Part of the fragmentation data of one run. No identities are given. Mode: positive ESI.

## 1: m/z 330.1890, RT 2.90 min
86.050 9
104.991 25
116.030 5
120.042 6
128.069 42
130.027 9
146.025 8
149.026 100
159.060 8
188.042 21

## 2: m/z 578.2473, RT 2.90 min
127.048 61
132.065 26
175.060 100
203.058 59
205.071 44
233.070 39
263.084 26
316.114 32
380.152 27
575.279 26

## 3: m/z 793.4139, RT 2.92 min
86.050 7
116.030 100
117.034 6
203.077 10
229.132 10
254.131 8
282.128 5
397.200 50
398.202 11
411.181 9

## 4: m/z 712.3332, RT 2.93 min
70.014 2
86.050 9
116.031 100
117.034 5
229.132 10
254.130 8
282.128 6
397.200 36
398.203 7

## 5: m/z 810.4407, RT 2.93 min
116.031 100
117.035 6
215.115 7
229.132 13
254.129 8
282.128 6
397.200 78
398.201 17
411.251 10
419.183 62

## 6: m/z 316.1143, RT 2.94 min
130.028 39
132.044 22
144.046 14
146.026 48
155.085 27
159.059 37
170.030 20
188.043 100
189.046 13
201.097 15

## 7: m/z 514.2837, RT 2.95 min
70.014 7
72.030 4
159.044 14
183.120 4
187.043 12
229.132 100
230.136 14
241.098 2

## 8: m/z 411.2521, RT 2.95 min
70.014 12
112.071 13
141.103 11
153.069 100
154.072 9
169.103 54
181.069 27
197.102 38
215.115 79
298.160 45

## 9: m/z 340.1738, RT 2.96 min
70.014 15
72.030 7
83.997 27
86.050 54
116.030 100
117.034 7
118.046 8
129.028 32
197.102 94
198.104 10

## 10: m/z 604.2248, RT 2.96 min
183.063 8
184.047 45
185.051 7
188.043 5
229.074 100
230.078 15
255.092 6
259.073 11
328.115 5
457.167 5

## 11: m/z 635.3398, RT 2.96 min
86.049 9
120.041 6
197.102 8
215.115 11
217.095 35
229.132 8
243.113 6
296.144 5
314.156 100
315.160 20

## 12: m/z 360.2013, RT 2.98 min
86.050 61
132.064 6
133.024 5
155.085 24
163.044 5
183.084 10
184.068 5
197.102 18
201.097 100
202.101 8

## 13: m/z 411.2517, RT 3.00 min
86.050 16
141.103 13
152.036 13
153.069 100
169.103 49
181.069 23
184.032 12
197.102 39
215.115 55
298.159 34

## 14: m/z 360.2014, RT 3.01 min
72.030 7
86.050 89
132.065 30
155.085 27
163.044 13
183.084 56
184.070 7
197.102 7
201.098 100
202.101 10

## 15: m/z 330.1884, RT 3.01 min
86.049 15
100.069 7
104.992 10
118.047 11
128.069 100
129.071 8
149.026 42
157.101 7
185.100 9
217.095 12

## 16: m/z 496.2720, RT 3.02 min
70.014 30
183.048 19
183.121 95
184.124 11
238.096 15
266.095 100
267.098 15
351.191 94
352.194 20
379.188 9

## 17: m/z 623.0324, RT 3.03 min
393.960 13
413.967 10
415.966 9
455.980 15
475.989 17
477.984 34
540.004 92
541.008 10
558.014 31
623.032 100

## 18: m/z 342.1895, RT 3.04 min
72.030 19
83.997 31
86.049 48
104.993 8
116.032 8
132.066 28
138.056 15
155.085 9
163.043 7
183.084 100

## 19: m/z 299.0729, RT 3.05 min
184.022 6
211.037 14
213.053 9
236.034 21
238.050 44
239.035 65
240.038 9
264.032 13
281.061 100
282.064 17

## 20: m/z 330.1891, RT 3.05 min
86.049 11
104.991 29
118.046 9
128.069 66
149.026 100
150.030 6
157.101 6
171.082 8
185.101 6
217.094 8

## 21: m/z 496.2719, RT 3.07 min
70.014 40
169.030 11
183.048 17
183.120 100
211.119 10
238.098 15
266.095 97
267.097 14
351.191 81
352.194 18

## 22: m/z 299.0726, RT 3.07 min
147.021 9
211.037 12
213.054 7
236.035 20
238.051 38
239.035 49
240.038 7
264.032 12
281.061 100
282.063 14

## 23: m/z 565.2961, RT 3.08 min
86.050 67
159.045 52
166.055 27
229.132 39
231.090 30
242.129 54
272.142 42
276.115 100
277.099 86
294.128 39

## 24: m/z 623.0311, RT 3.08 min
393.959 13
413.968 9
415.966 9
455.980 10
475.988 13
477.984 27
540.004 69
541.005 9
558.013 27
623.032 100

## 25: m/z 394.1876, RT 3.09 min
86.050 41
87.053 6
120.042 32
148.989 6
155.085 16
156.069 13
166.055 10
183.084 5
201.097 100
202.101 9

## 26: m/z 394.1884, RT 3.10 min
86.049 67
116.030 15
120.041 32
148.991 11
155.085 24
156.070 8
166.056 14
183.083 7
201.098 100
202.101 19

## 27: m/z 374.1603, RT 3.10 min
70.013 14
83.998 14
84.034 8
116.031 79
120.042 100
121.045 8
186.064 15
231.090 41
280.108 7
281.061 7

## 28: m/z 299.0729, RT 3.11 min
147.021 6
184.021 8
211.037 10
236.036 19
238.050 35
239.035 67
240.038 8
264.032 14
281.060 100
282.065 15

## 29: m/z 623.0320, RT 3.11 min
393.960 11
413.971 8
415.967 10
455.980 12
475.989 15
477.983 29
540.003 73
541.003 7
558.014 24
623.031 100

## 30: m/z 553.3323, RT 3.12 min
70.014 4
86.050 3
195.086 3
200.113 9
201.097 6
228.111 3
229.132 65
230.134 8
326.194 100
327.197 15

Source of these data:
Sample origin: Photobacterium galatheae
Instrument: impact HD
Run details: setting: growth temperature 30 C; medium: DSMZ medium 535; strain: DSM 100496; extract: water
Project: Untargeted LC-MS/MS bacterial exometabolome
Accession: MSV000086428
